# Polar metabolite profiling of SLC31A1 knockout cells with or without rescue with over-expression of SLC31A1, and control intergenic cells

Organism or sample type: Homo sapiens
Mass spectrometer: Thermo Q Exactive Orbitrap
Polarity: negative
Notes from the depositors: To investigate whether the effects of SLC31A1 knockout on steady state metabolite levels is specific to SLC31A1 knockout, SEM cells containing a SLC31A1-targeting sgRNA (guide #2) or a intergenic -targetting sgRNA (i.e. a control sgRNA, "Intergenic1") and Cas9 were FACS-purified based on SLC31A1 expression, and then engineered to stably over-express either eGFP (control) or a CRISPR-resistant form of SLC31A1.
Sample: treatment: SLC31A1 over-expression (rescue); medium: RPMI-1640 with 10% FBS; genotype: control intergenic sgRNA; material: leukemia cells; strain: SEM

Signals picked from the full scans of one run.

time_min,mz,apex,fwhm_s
5.80,163.062,2.1e6,5
5.80,120.057,2.0e6,6
5.80,121.052,2.0e6,5
5.80,237.124,1.8e6,14
5.80,148.051,1.7e6,5
5.80,130.041,1.7e6,5
5.80,171.067,1.5e6,6
5.80,150.067,1.3e6,6
5.80,134.036,1.3e6,8
5.80,105.046,1.3e6,5
5.80,118.041,1.2e6,5
5.80,159.067,1.0e6,6
5.80,271.035,1.0e6,13
5.80,175.062,9.9e5,5
5.80,201.077,8.7e5,10
5.80,162.067,8.5e5,8
5.80,160.061,8.3e5,10
5.80,293.176,8.0e5,5
5.80,190.073,7.1e5,5
5.80,95.980,6.5e5,13
5.80,154.014,6.4e5,24
5.80,121.041,6.2e5,5
5.80,93.034,5.9e5,13
5.80,150.002,5.6e5,11
5.80,394.864,5.4e5,6
5.80,217.052,5.3e5,10
5.80,184.979,5.3e5,10
5.80,225.089,5.1e5,4
5.80,395.015,5.1e5,5
5.80,150.019,5.1e5,11
5.80,222.981,5.0e5,6
5.83,218.028,1.4e6,6
5.83,140.072,6.5e5,14
5.85,273.976,2.4e6,3
5.85,364.998,1.8e6,8
5.85,317.043,1.4e6,8
5.85,260.981,1.3e6,3
5.85,273.998,8.3e5,11
5.85,534.979,7.5e5,6
5.85,593.978,7.4e5,8
